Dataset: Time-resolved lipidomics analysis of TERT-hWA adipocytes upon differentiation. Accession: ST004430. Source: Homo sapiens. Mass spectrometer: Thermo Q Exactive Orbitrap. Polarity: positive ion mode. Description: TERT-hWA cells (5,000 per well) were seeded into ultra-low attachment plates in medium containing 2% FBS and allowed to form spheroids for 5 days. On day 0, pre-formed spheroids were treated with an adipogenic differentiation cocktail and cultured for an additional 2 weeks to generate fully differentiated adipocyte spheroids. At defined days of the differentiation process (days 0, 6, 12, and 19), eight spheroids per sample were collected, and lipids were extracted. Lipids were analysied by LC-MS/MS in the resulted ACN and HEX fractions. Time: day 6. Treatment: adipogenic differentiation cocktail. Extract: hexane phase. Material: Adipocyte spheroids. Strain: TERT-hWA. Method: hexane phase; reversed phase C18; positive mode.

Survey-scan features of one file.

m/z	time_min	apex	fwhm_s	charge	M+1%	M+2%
945.8820	20.68	2.5e5	14	1	66	-
970.7269	20.68	1.9e5	16	1	59	-
812.7730	20.68	1.9e5	14	-	-	-
892.7109	20.68	1.3e5	11	-	-	-
263.0817	20.68	8.4e4	86	-	-	-
752.7917	20.68	6.9e4	65	-	-	-
388.2544	20.68	6.5e4	64	-	-	-
300.2167	20.68	6.0e4	19	-	-	-
856.8223	20.72	2.6e5	16	-	-	-
871.8464	20.72	2.5e5	19	1	67	-
523.4725	20.72	2.3e5	14	-	-	-
827.7876	20.72	2.1e5	14	-	-	-
1038.7166	20.72	1.1e5	14	-	-	-
1186.8783	20.72	1.0e5	11	1	79	-
665.4612	20.72	7.2e4	116	-	-	-
258.1702	20.72	7.2e4	67	-	-	-
253.2162	20.72	6.5e4	65	-	-	-
379.2521	20.72	6.2e4	51	-	-	-
822.8368	20.77	2.0e5	16	1	53	-
420.2597	20.77	7.4e4	32	-	-	-
286.2378	20.77	6.8e4	40	-	-	-
892.8317	20.81	2.2e5	16	1	74	-
541.4509	20.81	6.5e4	40	-	-	-
735.5389	20.86	1.4e5	16	1	63	-
713.5581	20.86	9.8e4	13	-	-	-
327.3816	20.86	6.0e4	22	-	-	-
955.8478	20.90	7.5e4	24	-	-	-
283.2261	20.90	5.8e4	38	-	-	-
921.7327	20.95	2.1e5	32	-	-	-
464.2932	20.95	7.3e4	16	-	-	-
957.7892	20.99	2.6e5	43	1	71	22
817.6698	20.99	2.1e5	16	-	-	-
909.7317	20.99	1.8e5	22	1	80	-
374.0634	20.99	1.2e5	262	-	-	-
708.5126	20.99	9.6e4	96	-	-	-
973.7632	20.99	7.4e4	32	-	-	-
492.4417	21.04	5.9e4	27	-	-	-
271.2270	21.04	5.6e4	38	-	-	-
358.2505	21.08	6.3e4	43	-	-	-
272.2222	21.08	5.5e4	19	-	-	-
330.1700	21.08	5.3e4	16	-	-	-
947.7476	21.13	2.5e5	21	1	67	-
978.8483	21.13	1.2e5	37	1	70	-
577.5393	21.13	7.5e4	32	-	-	-
469.3297	21.13	7.0e4	27	-	-	-
686.4403	21.13	5.4e4	19	-	-	-
919.7734	21.17	1.3e5	37	1	65	-
815.7115	21.17	1.1e5	35	-	-	-
400.8279	21.17	6.1e4	27	-	-	-
983.8074	21.17	6.1e4	11	-	-	-
309.1312	21.17	5.7e4	24	-	-	-
851.7080	21.22	1.3e5	40	1	67	-
391.1075	21.22	7.6e4	32	-	-	-
283.1156	21.22	6.0e4	16	-	-	-
385.2353	21.22	5.9e4	21	-	-	-
295.1155	21.22	5.3e4	35	-	-	-
325.2209	21.26	9.2e4	99	-	-	-
378.9009	21.26	8.1e4	355	-	-	-
446.8884	21.26	8.0e4	318	-	-	-
514.8763	21.26	5.6e4	35	-	-	-
940.8340	21.30	1.8e5	27	1	71	-
857.7015	21.30	1.4e5	19	-	-	-
945.7893	21.30	8.7e4	11	-	-	-
394.3012	21.30	6.1e4	19	-	-	-
327.1786	21.35	6.7e4	24	-	-	-
442.3019	21.35	5.9e4	27	-	-	-
272.2223	21.35	5.7e4	19	-	-	-
896.8007	21.39	9.0e4	75	-	-	-
372.1363	21.39	8.2e4	102	-	-	-
300.8957	21.39	6.9e4	125	-	-	-
975.7604	21.44	2.2e5	19	1	63	-
958.8811	21.44	1.6e5	21	1	59	-
972.8975	21.44	1.5e5	16	1	84	-
944.8649	21.44	1.3e5	16	-	-	-
818.7820	21.44	8.2e4	336	-	-	-
914.8181	21.48	2.6e5	45	1	64	-
603.5355	21.48	1.3e5	21	-	-	-
352.2482	21.48	9.1e4	319	-	-	-
268.1756	21.48	6.9e4	155	-	-	-
646.4596	21.48	6.8e4	32	-	-	-
560.4237	21.48	6.7e4	179	-	-	-
332.9158	21.48	5.5e4	37	-	-	-
366.2641	21.53	9.5e4	260	-	-	-
464.2934	21.53	7.9e4	72	-	-	-
305.2522	21.53	7.2e4	88	-	-	-
309.2836	21.53	5.6e4	19	-	-	-
288.2170	21.53	5.6e4	16	-	-	-
429.3192	21.57	7.6e4	19	-	-	-
310.9132	21.57	5.9e4	96	-	-	-
274.1712	21.57	5.4e4	66	-	-	-
946.8809	21.61	2.5e5	19	1	72	-
992.8867	21.61	1.3e5	16	1	66	-
980.8602	21.61	9.3e4	50	-	-	-
939.7161	21.61	9.0e4	11	-	-	-
310.2228	21.61	7.0e4	118	-	-	-
316.1753	21.61	5.8e4	40	-	-	-
577.5196	21.66	1.7e5	27	1	47	-
919.8514	21.66	1.2e5	27	-	-	-
1017.7326	21.66	8.0e4	11	-	-	-
567.8927	21.66	7.4e4	289	-	-	-
306.1913	21.66	6.4e4	69	-	-	-
346.2227	21.66	6.3e4	77	-	-	-
638.6569	21.70	6.6e4	45	-	-	-
702.5368	21.70	5.9e4	51	-	-	-
319.2844	21.70	5.4e4	16	-	-	-
959.8055	21.79	1.9e5	40	1	64	-
470.2462	21.79	9.1e4	263	-	-	-
855.8284	21.79	8.1e4	16	-	-	-
893.8340	21.79	7.7e4	29	-	-	-
920.8654	21.84	1.4e5	16	-	-	-
261.1312	21.84	8.9e4	661	-	-	-
465.3776	21.84	7.8e4	367	-	-	-
981.8634	21.84	6.7e4	35	-	-	-
300.2170	21.84	6.3e4	19	-	-	-
921.7894	21.88	2.5e5	24	1	76	-
420.2600	21.88	6.1e4	43	-	-	-
400.2977	21.88	5.6e4	69	-	-	-
379.2529	21.92	6.0e4	66	-	-	-
942.8490	21.97	9.2e4	24	-	-	-
949.7632	21.97	8.9e4	24	-	-	-
787.8422	22.06	5.8e4	51	-	-	-
272.2224	22.06	5.2e4	29	-	-	-
315.1785	22.10	7.5e4	99	-	-	-
577.5397	22.10	7.3e4	43	-	-	-
310.2006	22.10	4.7e4	13	-	-	-
911.7478	22.15	1.3e5	27	1	63	-
320.2436	22.15	6.7e4	51	-	-	-
820.7795	22.15	6.1e4	40	-	-	-
335.1749	22.15	5.9e4	43	-	-	-
368.2921	22.15	5.8e4	24	-	-	-
353.1577	22.15	5.6e4	21	-	-	-
297.1314	22.19	7.0e4	43	-	-	-
319.2846	22.19	5.2e4	19	-	-	-
281.1364	22.23	6.5e4	43	-	-	-
285.1695	22.23	5.5e4	27	-	-	-
317.1153	22.28	1.7e5	56	-	-	-
843.7428	22.28	8.2e4	11	-	-	-
481.2849	22.28	6.6e4	37	-	-	-
317.1362	22.28	6.4e4	29	-	-	-
293.1364	22.28	5.1e4	32	-	-	-
951.7793	22.32	2.3e5	19	1	71	-
265.1424	22.32	6.8e4	85	-	-	-
383.1691	22.32	6.2e4	11	-	-	-
388.2548	22.32	5.9e4	32	-	-	-
255.1217	22.32	5.1e4	24	-	-	-
351.0996	22.37	1.9e5	96	-	-	-
567.3219	22.37	9.0e4	93	-	-	-
257.1364	22.37	8.0e4	547	-	-	-
283.1156	22.37	7.6e4	45	-	-	-
343.1733	22.37	6.4e4	53	-	-	-
961.8210	22.41	1.9e5	19	1	66	-
450.3582	22.41	9.0e4	112	-	-	-
385.1542	22.41	6.3e4	37	-	-	-
381.3412	22.41	5.7e4	19	-	-	-
257.0998	22.46	7.0e4	56	-	-	-
832.2420	22.46	6.3e4	45	-	-	-
616.8165	22.50	1.1e5	371	-	-	-
942.8496	22.50	8.0e4	11	-	-	-
352.9830	22.50	6.5e4	99	-	-	-
933.8625	22.55	1.4e5	35	-	-	-
573.8511	22.55	1.3e5	376	-	-	-
709.8261	22.55	7.9e4	350	-	-	-
531.4784	22.55	7.3e4	21	-	-	-
349.2370	22.55	6.1e4	11	-	-	-
277.1780	22.55	5.7e4	59	-	-	-
285.2427	22.55	5.6e4	37	-	-	-
810.7524	22.55	5.2e4	11	-	-	-
369.3835	22.59	2.4e5	16	-	-	-
369.3716	22.59	2.4e5	21	-	-	-
363.2532	22.59	2.1e5	704	-	-	-
459.3029	22.59	2.1e5	653	-	-	-
515.8925	22.59	2.0e5	361	-	-	-
433.3318	22.59	1.9e5	37	-	-	-
319.2247	22.59	1.8e5	715	-	-	-
268.2121	22.59	1.7e5	292	-	-	-
324.2749	22.59	1.7e5	876	-	-	-
982.8808	22.59	1.3e5	24	1	59	-
286.9076	22.59	1.1e5	1058	-	-	-
351.3304	22.59	9.1e4	1187	-	-	-
752.7916	22.59	8.0e4	336	-	-	-
495.8345	22.59	6.8e4	343	-	-	-
604.7904	22.59	5.7e4	19	-	-	-
658.6520	22.64	2.2e5	16	1	40	-
259.2423	22.64	2.2e5	16	-	-	-
342.8691	22.64	2.1e5	707	-	-	-
287.2736	22.64	2.0e5	16	-	-	-
314.2692	22.64	2.0e5	825	-	-	-
363.1720	22.64	2.0e5	881	-	-	-
437.8758	22.64	1.8e5	704	-	-	-
313.2893	22.64	1.8e5	11	-	-	-
273.2579	22.64	1.6e5	13	-	-	-
505.8637	22.64	1.5e5	392	-	-	-
300.2901	22.64	1.5e5	1387	-	-	-
682.8071	22.64	1.5e5	361	-	-	-
344.8661	22.64	1.4e5	712	-	-	-
429.4093	22.64	1.3e5	11	-	-	-
548.8291	22.64	1.3e5	382	-	-	-
626.8452	22.64	1.3e5	1082	-	-	-
1025.9908	22.64	1.2e5	13	-	-	-
665.4614	22.64	1.1e5	81	-	-	-
301.2884	22.64	1.1e5	11	-	-	-
363.9302	22.64	1.1e5	814	-	-	-
422.2903	22.64	9.8e4	935	-	-	-
684.8040	22.64	9.5e4	971	-	-	-
263.0819	22.64	9.2e4	294	-	-	-
407.2795	22.64	8.5e4	616	-	-	-
252.0506	22.64	7.5e4	49	-	-	-
462.1471	22.64	7.4e4	166	-	-	-
377.2685	22.64	7.1e4	48	-	-	-
272.2224	22.64	6.5e4	43	-	-	-
689.6942	22.64	6.4e4	16	-	-	-
761.2211	22.64	6.3e4	27	-	-	-
403.2332	22.68	2.4e5	203	-	-	-
558.8578	22.68	1.7e5	350	-	-	-
679.6278	22.68	1.3e5	24	-	-	-
295.2269	22.68	1.2e5	777	-	-	-
369.2721	22.68	1.1e5	11	-	-	-
371.1015	22.68	8.5e4	691	-	-	-
341.0938	22.68	7.9e4	56	-	-	-
601.4723	22.68	5.4e4	76	-	-	-
330.2196	22.72	2.6e5	1290	-	-	-
696.6075	22.72	2.5e5	29	1	55	-
562.3665	22.72	2.1e5	801	1	36	-
490.8701	22.72	2.1e5	363	-	-	-
412.8537	22.72	1.9e5	709	-	-	-
614.8195	22.72	1.6e5	363	-	-	-
480.8414	22.72	1.6e5	398	-	-	-
386.1518	22.72	1.6e5	1232	-	-	-
281.2477	22.72	1.5e5	806	-	-	-
583.8798	22.72	1.5e5	792	-	-	-
344.1048	22.72	1.4e5	1208	-	-	-
352.3062	22.72	1.4e5	1090	-	-	-
925.7637	22.72	1.4e5	37	1	65	-
651.8675	22.72	1.1e5	720	-	-	-
402.8248	22.72	9.0e4	613	-	-	-
762.8208	22.72	8.4e4	832	-	-	-
306.2428	22.72	8.3e4	953	-	-	-
330.1703	22.72	7.7e4	88	-	-	-
355.2819	22.72	7.3e4	326	-	-	-
787.8426	22.72	6.5e4	16	-	-	-
321.2057	22.72	5.8e4	57	-	-	-
641.8386	22.77	9.6e4	414	-	-	-
470.8125	22.77	8.8e4	608	-	-	-
488.9564	22.77	7.9e4	374	-	-	-
536.8036	22.77	6.6e4	320	-	-	-
777.8137	22.77	6.5e4	254	-	-	-
274.1886	22.77	6.0e4	51	-	-	-
298.2459	22.77	5.7e4	21	-	-	-
944.8643	22.81	1.8e5	18	1	56	-
341.2671	22.81	5.8e4	67	-	-	-
856.7457	22.86	8.6e4	49	-	-	-
286.2381	22.86	7.6e4	672	-	-	-
305.2457	22.86	6.3e4	76	-	-	-
546.8321	22.90	2.0e5	376	-	-	-
899.7477	22.90	2.0e5	19	1	51	-
383.3314	22.90	1.1e5	67	-	-	-
886.7707	22.90	7.7e4	68	-	-	-
646.4601	22.90	5.9e4	33	-	-	-
538.8006	22.94	6.2e4	139	-	-	-
961.8218	22.99	9.1e4	13	-	-	-
399.2501	22.99	5.6e4	60	-	-	-
262.0507	22.99	5.5e4	27	-	-	-
359.2055	23.04	6.7e4	203	-	-	-
923.8071	23.08	9.3e4	25	-	-	-
480.1588	23.08	5.7e4	49	-	-	-
456.2304	23.08	5.5e4	65	-	-	-
319.2847	23.08	5.0e4	16	-	-	-
918.8496	23.13	1.8e5	38	1	64	-
332.9159	23.13	5.2e4	14	-	-	-
309.2837	23.13	5.0e4	19	-	-	-
984.8969	23.22	1.5e5	22	1	74	43
272.2589	23.22	6.0e4	86	-	-	-
820.7796	23.22	5.7e4	72	-	-	-
708.5130	23.22	5.6e4	118	-	-	-
979.8107	23.27	8.5e4	14	-	-	-
989.8523	23.27	8.5e4	19	1	62	-
455.3140	23.27	5.8e4	46	-	-	-
430.2442	23.31	1.4e5	254	-	-	-
325.2211	23.31	6.2e4	155	-	-	-
310.9133	23.31	5.9e4	65	-	-	-
832.2421	23.31	5.4e4	88	-	-	-
279.1210	23.31	5.4e4	33	-	-	-
892.8336	23.36	1.1e5	41	-	-	-
429.3195	23.36	6.1e4	208	-	-	-
897.7898	23.36	5.7e4	14	-	-	-
787.8426	23.36	5.5e4	126	-	-	-
298.2460	23.40	4.9e4	48	-	-	-
898.7945	23.45	7.2e4	49	-	-	-
421.8891	23.45	5.9e4	48	-	-	-
774.2738	23.45	4.8e4	14	-	-	-
481.2850	23.49	7.1e4	277	-	-	-
514.8765	23.49	5.9e4	62	-	-	-
626.2128	23.49	5.6e4	46	-	-	-
937.8210	23.54	2.6e5	27	1	59	-
953.7946	23.54	6.0e4	11	-	-	-
332.9159	23.59	5.4e4	74	-	-	-
265.1051	23.59	5.2e4	19	-	-	-
300.8959	23.63	5.2e4	14	-	-	-
319.2847	23.67	5.0e4	48	-	-	-
276.2175	23.67	4.9e4	19	-	-	-
295.9428	23.72	5.1e4	41	-	-	-
562.5209	23.81	6.2e4	27	-	-	-
638.6570	23.81	5.4e4	60	-	-	-
911.8052	23.85	2.2e5	19	1	63	-
402.3583	23.85	6.1e4	81	-	-	-
339.1784	23.85	5.2e4	21	-	-	-
274.1714	23.90	6.4e4	155	-	-	-
283.1756	23.90	6.0e4	61	-	-	-
604.7908	23.90	5.8e4	113	-	-	-
606.7884	23.90	5.5e4	53	-	-	-
369.2978	23.90	4.8e4	19	-	-	-
392.2289	23.90	4.4e4	21	-	-	-
272.2225	23.94	5.7e4	48	-	-	-
439.8725	23.94	5.3e4	40	-	-	-
613.1844	23.94	4.2e4	32	-	-	-
352.1033	23.98	5.2e4	21	-	-	-
594.6028	23.98	5.2e4	16	-	-	-
646.4603	23.98	5.1e4	69	-	-	-
367.2101	23.98	4.5e4	35	-	-	-
286.1653	23.98	4.3e4	24	-	-	-
391.3115	24.03	4.1e4	13	-	-	-
986.9124	24.07	2.6e5	19	1	71	26
991.8678	24.07	1.6e5	19	1	67	-
341.2671	24.07	4.6e4	37	-	-	-
480.1586	24.12	6.3e4	26	-	-	-
774.2744	24.12	5.7e4	24	-	-	-
300.2170	24.12	5.3e4	56	-	-	-
300.1139	24.12	4.4e4	19	-	-	-
880.8338	24.16	1.9e5	19	1	54	-
885.7901	24.16	9.5e4	13	-	-	-
304.2126	24.21	5.0e4	11	-	-	-
577.5396	24.25	7.3e4	238	-	-	-
626.2126	24.25	4.8e4	11	-	-	-
385.2928	24.38	6.1e4	123	-	-	-
301.1632	24.38	5.5e4	89	-	-	-
538.1460	24.38	5.1e4	64	-	-	-
300.2539	24.38	4.9e4	19	-	-	-
828.8117	24.43	1.4e5	312	-	-	-
269.0745	24.43	6.4e4	269	-	-	-
273.1391	24.43	5.7e4	24	-	-	-
351.1784	24.43	5.5e4	123	-	-	-
384.3477	24.43	4.8e4	66	-	-	-
295.9427	24.43	4.8e4	29	-	-	-
960.8967	24.47	2.5e5	29	1	74	-
965.8518	24.47	1.3e5	26	1	75	-
310.9133	24.47	5.2e4	122	-	-	-
974.8153	24.47	4.8e4	67	-	-	-
322.2957	24.47	4.7e4	42	-	-	-
335.1749	24.51	6.9e4	275	-	-	-
374.3270	24.51	4.9e4	21	-	-	-
334.3319	24.51	4.7e4	24	-	-	-
896.7993	24.56	9.5e4	249	-	-	-
672.5264	24.60	6.3e4	88	-	-	-
372.1364	24.60	4.9e4	80	-	-	-
346.0321	24.65	5.7e4	51	-	-	-
348.2022	24.65	5.4e4	11	-	-	-
628.1943	24.65	4.7e4	19	-	-	-
252.2173	24.65	4.4e4	21	-	-	-
399.1786	24.69	6.0e4	150	-	-	-
939.8364	24.69	5.5e4	11	-	-	-
594.6025	24.69	5.0e4	59	-	-	-
267.2688	24.69	4.1e4	19	-	-	-
934.8811	24.74	9.4e4	24	1	73	-
556.9443	24.74	5.6e4	141	-	-	-
680.8675	24.74	5.0e4	27	-	-	-
304.2125	24.74	4.9e4	37	-	-	-
316.2122	24.74	4.8e4	32	-	-	-
371.8852	24.74	4.2e4	27	-	-	-
352.2339	24.78	5.6e4	56	-	-	-
279.1803	24.78	5.1e4	74	-	-	-
463.1317	24.82	5.7e4	43	-	-	-
344.0352	24.82	4.9e4	16	-	-	-
666.6883	24.87	4.9e4	29	-	-	-
845.8008	24.87	4.6e4	35	-	-	-
300.2539	24.87	4.5e4	19	-	-	-
351.0997	24.91	2.1e5	251	-	-	-
906.8252	24.91	7.7e4	122	-	-	-
289.1777	24.91	5.9e4	117	-	-	-
369.2977	24.91	5.6e4	51	-	-	-
271.0332	24.96	6.4e4	171	-	-	-
322.2957	24.96	4.7e4	27	-	-	-
281.2107	24.96	4.6e4	24	-	-	-
365.1939	25.05	5.6e4	21	-	-	-
367.2105	25.05	5.0e4	35	-	-	-
421.8889	25.05	4.8e4	74	-	-	-
455.3141	25.09	7.0e4	202	-	-	-
908.8663	25.14	8.0e4	16	-	-	-
327.3820	25.14	6.7e4	163	-	-	-
349.2373	25.14	5.4e4	117	-	-	-
272.2224	25.14	5.3e4	64	-	-	-
334.3319	25.14	4.8e4	48	-	-	-
279.1938	25.14	4.7e4	21	-	-	-
413.3232	25.14	4.7e4	37	-	-	-
387.1361	25.14	4.6e4	27	-	-	-
305.1723	25.14	4.3e4	21	-	-	-
886.7676	25.18	5.8e4	85	-	-	-
355.1732	25.18	5.3e4	59	-	-	-
383.3314	25.23	5.5e4	51	-	-	-
362.2274	25.23	4.9e4	59	-	-	-
276.1447	25.23	4.7e4	27	-	-	-
